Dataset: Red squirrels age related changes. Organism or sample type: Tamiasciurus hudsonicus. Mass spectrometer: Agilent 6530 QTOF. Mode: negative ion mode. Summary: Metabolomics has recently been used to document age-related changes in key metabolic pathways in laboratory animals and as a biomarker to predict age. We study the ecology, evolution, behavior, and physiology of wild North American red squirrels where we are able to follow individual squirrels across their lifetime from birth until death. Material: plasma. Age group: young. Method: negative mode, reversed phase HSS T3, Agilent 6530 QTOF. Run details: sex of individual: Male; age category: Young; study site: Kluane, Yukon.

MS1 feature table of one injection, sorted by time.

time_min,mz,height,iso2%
26.04,197.807,1.7e3,-
26.05,138.895,1.8e3,-
26.06,203.972,2.4e3,-
26.06,192.928,1.9e3,-
26.07,362.946,3.0e3,-
26.08,916.582,3.2e3,50
26.08,843.644,2.1e3,-
26.08,677.493,1.8e3,47
26.09,926.610,9.0e3,23
26.09,846.620,4.0e3,-
26.10,994.597,3.4e3,30
26.10,984.569,2.1e3,-
26.11,848.596,6.9e3,39
26.11,945.572,1.7e3,-
26.12,866.628,1.9e3,30
26.12,770.570,1.7e3,-
26.13,756.551,5.2e3,20
26.13,660.571,3.6e3,36
26.13,670.600,2.2e3,-
26.14,778.576,7.7e3,15
26.16,842.628,3.7e3,-
26.18,860.615,2.3e3,-
26.18,164.923,1.7e3,-
26.18,822.565,3.2e3,-
26.19,101.025,2.5e3,-
26.19,664.523,1.9e3,-
26.20,754.576,1.1e4,-
26.21,812.552,1.8e3,40
26.22,663.522,4.2e3,-
26.23,792.611,3.1e3,20
26.24,289.919,1.9e3,-
26.27,728.561,4.5e3,17
26.28,846.622,4.5e3,30
26.28,884.636,2.0e3,-
26.28,173.957,3.2e3,-
26.30,102.935,3.1e3,-
26.31,391.227,2.1e3,-
26.31,830.594,1.8e3,-
26.32,303.898,1.7e3,-
26.38,284.878,1.8e3,-
